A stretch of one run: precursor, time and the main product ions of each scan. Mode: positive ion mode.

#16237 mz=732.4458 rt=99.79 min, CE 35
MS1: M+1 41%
strong (>30%): 715.169 611.257
medium (5-30%): 713.482 507.359
weak (<5%): 700.411 660.652 697.315 608.987 593.391 633.665 374.238 504.150 309.164 687.667 346.907 650.024 477.198 567.417 670.856 406.921 443.017 329.349 592.199 674.008 279.138 371.375 327.171 375.407

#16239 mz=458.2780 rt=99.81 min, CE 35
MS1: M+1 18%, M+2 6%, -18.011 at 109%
strong (>30%): 441.239 439.977
medium (5-30%): 204.899 417.139 217.211 308.230 388.260 426.233 409.056 313.214 339.215 243.125 179.982 404.999 207.099 380.666 434.285 279.245 358.391 423.317 175.933 206.028 186.113 350.206 169.998 364.178 430.423 411.978

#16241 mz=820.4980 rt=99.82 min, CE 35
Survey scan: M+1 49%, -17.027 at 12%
strong (>30%): 802.984 699.288
medium (5-30%): 595.506 357.156 803.689 773.983 611.642 520.322
weak (<5%): 268.862 715.481

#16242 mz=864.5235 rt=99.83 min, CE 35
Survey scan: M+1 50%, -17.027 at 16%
strong (>30%): 847.301 743.370
medium (5-30%): 353.229 820.055 699.437 803.349 533.090 655.342
weak (<5%): 814.774

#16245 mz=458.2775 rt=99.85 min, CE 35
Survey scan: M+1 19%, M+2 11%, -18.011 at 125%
strong (>30%): 439.914 441.319 207.147 409.000
medium (5-30%): 391.204 291.262 222.956 354.036 427.121 386.946 340.041 390.127 159.028 268.298 262.975 407.705 399.369 308.256 388.216 251.250 287.186 329.102 405.023 205.008 191.198 346.307
weak (<5%): 171.007 188.067

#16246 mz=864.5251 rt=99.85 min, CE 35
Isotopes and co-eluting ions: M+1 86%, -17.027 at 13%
strong (>30%): 847.214 743.237
medium (5-30%): 639.336 689.596 269.046 459.041 359.959 315.296 803.247 593.397 835.940 463.393 773.461
weak (<5%): 595.076 477.227 697.382 253.286 329.032 686.141 435.043 838.298 829.258 832.000 744.069

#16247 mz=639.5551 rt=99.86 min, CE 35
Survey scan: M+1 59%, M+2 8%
strong (>30%): 224.039 319.126 389.312 390.397 281.859 623.963 369.099 513.020 591.333 569.070 539.795 306.082 427.400
medium (5-30%): 454.444 407.039 611.595 457.943 378.003 622.720 406.237 538.170 371.438 372.404 598.902

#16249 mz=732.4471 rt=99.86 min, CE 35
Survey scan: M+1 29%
strong (>30%): 715.358 611.295
medium (5-30%): 574.486 714.512 507.430 505.211 522.528 616.449 477.424 436.983 551.630
weak (<5%): 609.194 340.387 415.340

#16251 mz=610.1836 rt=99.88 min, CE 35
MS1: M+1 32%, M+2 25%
strong (>30%): 355.075
medium (5-30%): 267.005 281.208 371.128 489.182
weak (<5%): 327.229 576.951 591.700 592.634 285.232 565.672 221.081 265.165 537.045 506.438 573.576 345.394 563.206 298.722 311.960 566.439 355.776 222.991

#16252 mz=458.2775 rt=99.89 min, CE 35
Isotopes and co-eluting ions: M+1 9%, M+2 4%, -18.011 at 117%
strong (>30%): 441.298 440.178
medium (5-30%): 207.144 402.479 160.012 272.997 434.746 160.998 405.130 216.022 409.439 415.509 207.979 368.382 407.361
weak (<5%): 159.002 206.244 134.895 424.206 225.103 430.412

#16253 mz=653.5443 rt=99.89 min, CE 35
strong (>30%): 635.640 383.395
medium (5-30%): 599.643 401.309 407.114 429.404 498.933 419.193 439.423 524.368 349.357 273.090 583.368 523.407
weak (<5%): 387.264 403.235 265.250 420.232 445.483 453.535 287.349 355.387 496.302 425.228 219.163 607.423 565.151 373.435

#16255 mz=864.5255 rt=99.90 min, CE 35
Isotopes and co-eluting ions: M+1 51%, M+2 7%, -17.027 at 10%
strong (>30%): 847.255 743.293
medium (5-30%): 846.516 329.360 637.247 523.406 541.572 480.741 592.159 359.139 681.332 745.255 797.455 784.966
weak (<5%): 278.867 373.300 845.610 520.970 638.109 653.286 441.420 295.173 323.244 702.287 355.115 476.907 819.230 549.292

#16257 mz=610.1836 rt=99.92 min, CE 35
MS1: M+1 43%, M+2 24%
strong (>30%): 355.091
medium (5-30%): 266.992 281.236 415.111
weak (<5%): 580.523 592.538 401.157 591.634 336.354 285.050 195.196 574.307 593.363 530.381 265.007 576.899 460.321 370.294

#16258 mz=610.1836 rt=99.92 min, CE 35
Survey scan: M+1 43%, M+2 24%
strong (>30%): 355.070 356.157
medium (5-30%): 267.112 268.076 281.177 592.720 221.032 319.217 251.094 593.882
weak (<5%): 489.929 509.290 576.584 282.070 415.049 537.793 371.091 579.508 487.652 250.047 548.342 519.079 206.030 371.989 477.201 261.719 578.108 285.163

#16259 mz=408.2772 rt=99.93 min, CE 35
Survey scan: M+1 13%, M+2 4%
strong (>30%): 377.270 390.297
medium (5-30%): 359.069 231.257 257.167 373.146 243.198 214.969 357.182 263.133 287.145 319.300 209.244 191.039 183.195 277.848 337.255 184.990 229.180 211.039 147.011 391.281 293.189 367.097 348.332 219.173 362.214
weak (<5%): 244.221

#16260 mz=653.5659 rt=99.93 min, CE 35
strong (>30%): 635.654 383.198 599.379
medium (5-30%): 517.103 358.783 443.407 630.182 636.368 400.938 398.482 625.528 201.022 637.413 225.845 444.433 370.136 610.565 620.565
weak (<5%): 558.085 429.310 452.922 403.229 455.062 317.395

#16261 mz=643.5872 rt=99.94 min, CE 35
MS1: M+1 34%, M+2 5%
strong (>30%): 627.139 523.220
medium (5-30%): 419.256 608.527 612.954
weak (<5%): 627.862 328.970 478.510 315.383 595.467 399.482 497.890 581.656 459.285 550.723 265.054 568.309 455.669 389.395 335.014 371.000 340.153 277.089 584.317 205.007 507.303 586.865 469.428

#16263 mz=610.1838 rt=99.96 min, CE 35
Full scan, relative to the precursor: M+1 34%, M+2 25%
strong (>30%): 355.064
medium (5-30%): 267.178 281.064
weak (<5%): 415.101 221.006 370.749 489.195 591.595 308.004 592.670 565.161 452.267 371.402 357.226 539.574 519.526

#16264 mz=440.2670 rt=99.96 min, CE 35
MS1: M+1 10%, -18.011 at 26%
strong (>30%): 422.149 386.799
medium (5-30%): 353.433 155.202 408.226 422.935 404.488 261.291 291.192 220.084 369.424 183.087 190.934 263.307 167.014 357.359 324.169 380.443 159.020 338.801
weak (<5%): 271.228 391.185 407.277 398.238

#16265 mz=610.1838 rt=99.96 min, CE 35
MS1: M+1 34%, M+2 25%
strong (>30%): 355.069 356.133
medium (5-30%): 266.926 281.083 371.943 221.051 592.819 507.515 267.980 282.134
weak (<5%): 370.979 459.542 593.737 577.770 576.877 592.194 564.646 382.448 206.182 299.897 426.233 535.182 489.459 568.769 326.330 415.145 250.170 321.661

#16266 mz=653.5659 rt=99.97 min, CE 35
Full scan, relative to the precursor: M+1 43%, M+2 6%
strong (>30%): 635.540 401.332
medium (5-30%): 443.367 429.002 383.412 634.831 495.178 523.550 345.248 201.153 555.987 397.256 247.121 373.260 233.131 456.363 341.284
weak (<5%): 461.030 595.328 513.351 399.999 387.395 378.370 630.140 600.033 403.410 203.121 327.055

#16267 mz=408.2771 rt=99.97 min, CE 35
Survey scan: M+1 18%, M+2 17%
strong (>30%): 377.291 390.340 355.095
medium (5-30%): 359.431 263.191 391.149 336.379 185.126 367.350 196.883 362.331 170.940 327.307 129.045 179.233 145.003
weak (<5%): 297.278 352.162 150.928

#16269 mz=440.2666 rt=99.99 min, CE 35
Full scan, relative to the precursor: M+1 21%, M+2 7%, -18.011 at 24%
strong (>30%): 421.888 241.078 423.305 405.299 357.146 386.473
medium (5-30%): 409.300 183.001 351.417 404.388 390.871 186.859 321.907 373.346 202.946 396.265 350.211 387.148 371.006 194.992
weak (<5%): 235.136

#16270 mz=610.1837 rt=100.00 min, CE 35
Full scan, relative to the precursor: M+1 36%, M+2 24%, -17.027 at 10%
strong (>30%): 355.070 356.093
medium (5-30%): 267.001 281.030
weak (<5%): 593.440 371.061 592.501 561.155 518.554 221.029 489.215 552.821 371.930 461.027 284.786 568.685 476.562 268.160 574.916 207.093 576.380

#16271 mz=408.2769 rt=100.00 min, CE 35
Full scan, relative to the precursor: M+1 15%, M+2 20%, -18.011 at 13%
strong (>30%): 377.185 390.293
medium (5-30%): 359.059 194.968 323.375 239.120 355.417 280.323 335.261 176.960 362.099 222.226 343.038 121.056
weak (<5%): 216.903 170.125 229.212 341.091 159.082 294.058 244.245 277.018 171.080 255.017 200.815 356.235 223.178 376.078

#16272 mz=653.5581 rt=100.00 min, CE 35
strong (>30%): 635.509
medium (5-30%): 599.396 439.284 471.503 389.124 265.081 443.536 373.429 275.151 345.293 204.914 201.065 603.668 190.887 407.341 565.127 583.559 351.261 625.776 399.338 359.211 594.844 369.257 215.208 582.190 604.533 341.388 597.638

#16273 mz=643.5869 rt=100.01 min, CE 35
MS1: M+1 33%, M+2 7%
strong (>30%): 523.259 627.062
medium (5-30%): 419.148 607.954
weak (<5%): 401.369 253.074 599.313 474.034 210.981 295.271 525.030 252.271 504.925 396.154 584.981 627.679 550.289 256.722 582.046 613.118 554.293

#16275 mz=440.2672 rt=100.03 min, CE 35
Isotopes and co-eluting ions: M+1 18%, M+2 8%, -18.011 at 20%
strong (>30%): 422.149 386.913
medium (5-30%): 392.840 408.177 404.973 322.374 423.217 277.184 149.069 231.283 221.145 257.158 245.298 203.860 384.941 130.962 384.069
weak (<5%): 391.067 172.974 399.440

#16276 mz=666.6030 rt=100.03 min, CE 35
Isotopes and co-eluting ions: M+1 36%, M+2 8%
strong (>30%): 417.463 596.615 559.166 478.495 479.658 655.916 573.948 563.477 567.659 650.124
medium (5-30%): 469.478

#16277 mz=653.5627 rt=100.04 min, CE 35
strong (>30%): 635.544 383.350 401.345
medium (5-30%): 565.368 215.207 327.202 387.000 586.649 525.799 323.385 471.389 229.100
weak (<5%): 429.481 389.343 396.213 403.422 541.505

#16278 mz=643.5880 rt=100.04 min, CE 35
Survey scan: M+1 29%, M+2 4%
strong (>30%): 627.305 523.123
medium (5-30%): 626.674 318.030
weak (<5%): 353.076 365.411 567.545 447.324 371.449 521.752 630.074 558.968 581.224 287.048 292.150 275.707 582.784 268.831 372.973 566.184 307.217 281.340 570.188 315.265 388.856 419.320 523.792 608.787

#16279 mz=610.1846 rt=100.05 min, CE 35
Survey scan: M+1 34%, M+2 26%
strong (>30%): 357.057 355.023 356.132
medium (5-30%): 267.136 595.109 269.235 282.134 593.423 372.368 283.148 281.134 507.360 594.127 477.203 373.178
weak (<5%): 579.066 508.512 220.993 535.465 268.091 417.007 251.128 490.905 577.630 286.825 490.102 416.078 271.144

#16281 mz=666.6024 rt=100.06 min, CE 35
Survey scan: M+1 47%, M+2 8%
strong (>30%): 648.254 632.552 615.850 596.021 649.766
medium (5-30%): 566.063 577.790 232.015 625.872 571.093 639.344 508.167 606.514 631.397 496.320 267.285 339.066

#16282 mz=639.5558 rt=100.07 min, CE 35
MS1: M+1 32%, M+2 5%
strong (>30%): 389.338 621.508 611.590 387.124
medium (5-30%): 371.311 407.001 622.414 369.268 487.377 402.086 341.313 567.640 597.281 524.987 457.526 577.341 591.255 493.701
weak (<5%): 572.555 582.466 565.319 568.537 331.708 604.720 586.995 188.925 549.708 360.395

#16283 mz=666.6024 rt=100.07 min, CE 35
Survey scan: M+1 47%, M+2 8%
strong (>30%): 649.495
medium (5-30%): 623.488 597.466 626.150 337.233 631.888 607.265 371.709 522.982 469.322 609.017 639.559 599.660 604.104 473.278 353.254 410.367 392.273 561.180 455.237 405.432 430.998 567.721 481.379
weak (<5%): 582.921 387.271 527.478 375.371

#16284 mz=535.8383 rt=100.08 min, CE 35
strong (>30%): 517.293 364.089 499.544 494.333
medium (5-30%): 337.393 517.947 500.361 511.283 461.439 490.112 197.213 521.721 518.952 284.139 321.401
weak (<5%): 177.207

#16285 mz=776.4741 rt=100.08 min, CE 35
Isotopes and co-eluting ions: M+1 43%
strong (>30%): 759.279 655.316
medium (5-30%): 356.820 551.203 476.974
weak (<5%): 523.350 730.586 261.862 653.250 287.988 611.676 717.494 757.838 373.294 739.837 459.147 545.508 411.224 625.702 692.619

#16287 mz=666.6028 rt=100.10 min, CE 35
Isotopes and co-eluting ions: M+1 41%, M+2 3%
strong (>30%): 502.875 648.320 427.358 599.447 585.790 396.130 620.278 649.529 494.568 524.775 608.507 244.093 617.715
medium (5-30%): 342.227 606.307 259.325 610.052 596.676

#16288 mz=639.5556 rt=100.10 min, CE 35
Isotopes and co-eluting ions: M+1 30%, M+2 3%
strong (>30%): 621.731 389.318 611.535
medium (5-30%): 553.832 407.220 369.396 622.579 275.072 612.723 321.198 603.719 415.766 411.666 329.142

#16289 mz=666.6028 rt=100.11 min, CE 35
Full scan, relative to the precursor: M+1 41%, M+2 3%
strong (>30%): 597.481 649.342
medium (5-30%): 399.304 323.367 650.233 425.118 417.026 631.711 309.114 443.510 574.174 623.334 369.128 639.615 572.484 492.560 542.242 469.876

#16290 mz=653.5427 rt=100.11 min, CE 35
strong (>30%): 635.521
medium (5-30%): 265.334 471.466 443.520 201.149 636.226 218.996 604.284 431.089 447.418 626.473 318.859 341.247 418.926 599.644 215.134 583.397 359.405 187.097 389.434 383.276 625.549
weak (<5%): 533.335 552.252 403.295 597.716 481.473 455.411

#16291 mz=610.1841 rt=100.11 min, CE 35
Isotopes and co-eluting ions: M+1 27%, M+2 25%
strong (>30%): 355.162 357.172 356.095
medium (5-30%): 267.096 594.966 281.159 268.082 282.131 269.052 491.229 593.790 283.309 251.159 373.055
weak (<5%): 541.380 578.117 593.106 415.702 222.190 371.989 221.214 416.670 583.060 412.799 323.198 417.401 298.900 296.840

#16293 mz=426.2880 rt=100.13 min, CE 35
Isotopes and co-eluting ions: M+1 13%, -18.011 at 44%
strong (>30%): 408.261 409.287
medium (5-30%): 390.946 385.219 395.299 290.095 263.224 185.043 339.355 219.273 191.062 201.025 357.256 346.129 386.247 256.852
weak (<5%): 203.207 193.069 397.965 417.402 371.937 365.405 373.305 180.819 205.066 245.273 381.205 212.836

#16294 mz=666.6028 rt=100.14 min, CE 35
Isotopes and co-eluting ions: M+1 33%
strong (>30%): 648.765 620.384 617.566 631.280 648.151 290.778
medium (5-30%): 578.442 607.823 604.250 545.330 622.681 590.108 355.014 423.713 609.224 649.825 625.743 513.382 521.446 565.704 336.393 256.212 610.367 468.128 559.195 295.127

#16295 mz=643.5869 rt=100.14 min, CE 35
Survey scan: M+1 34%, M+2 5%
strong (>30%): 612.344 625.598 413.292 608.572 610.988 287.081 234.279 486.449 384.460 457.428 500.714 399.374 371.961 643.585 609.319 543.244 391.050
medium (5-30%): 557.593 207.207 529.301 541.151 585.128 626.665

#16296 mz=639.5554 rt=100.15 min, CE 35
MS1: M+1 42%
strong (>30%): 389.298 621.568 611.609 406.856
medium (5-30%): 371.241 190.976 369.320 249.264 506.731 430.197 453.204 259.052 525.517 467.394
weak (<5%): 351.216 387.253 523.586 429.056 373.396 619.462 551.253 560.186 189.216 593.894 569.302 293.137 465.290 556.909

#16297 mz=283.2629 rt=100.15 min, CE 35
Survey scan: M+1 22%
strong (>30%): 265.219 247.215
medium (5-30%): 135.079 95.012 149.105 96.961 109.060 132.907 150.827 224.921 165.178 114.888 177.135 83.100 179.159
weak (<5%): 107.130 153.072 138.919 198.968 154.956 189.239 211.151 122.992 213.077 98.888 167.116 207.146 140.947

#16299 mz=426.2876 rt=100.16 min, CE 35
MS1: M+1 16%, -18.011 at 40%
strong (>30%): 408.224
medium (5-30%): 390.383 395.457 339.122 281.145 325.301 243.934 356.979 161.012
weak (<5%): 332.141 147.180 263.222 149.097 195.025 209.103 245.207 288.988 409.437

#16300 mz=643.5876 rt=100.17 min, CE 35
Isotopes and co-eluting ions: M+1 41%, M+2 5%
strong (>30%): 625.388 573.346 597.300 590.117 594.194 626.718
medium (5-30%): 624.298 612.129 237.116 616.244 192.047 530.615 508.524 448.408 554.329 543.437 472.085 626.117 441.465 583.646 372.805 627.937 599.537 322.214 408.738 372.001 420.412 579.927

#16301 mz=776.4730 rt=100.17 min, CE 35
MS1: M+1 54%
strong (>30%): 759.328 655.325
medium (5-30%): 551.215 477.553 611.314 637.030
weak (<5%): 709.821 740.644 251.236 671.705 757.342 567.722 329.171 744.371 351.340 549.309 575.640 523.348 579.191 757.997 428.431 671.102 632.149 706.643 551.946 487.289 320.759 609.600

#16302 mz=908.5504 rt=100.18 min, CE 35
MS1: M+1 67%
strong (>30%): 891.157 787.130
medium (5-30%): 251.726 777.574 567.162 741.449 595.237 835.617 803.622 477.363 542.829 683.333
weak (<5%): 432.927 637.260 847.271 295.306 699.280 836.530 461.000 740.788 375.180 329.046

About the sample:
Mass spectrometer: LTQ-FT (Thermo Fisher Scientific)
Run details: blank injection
Study: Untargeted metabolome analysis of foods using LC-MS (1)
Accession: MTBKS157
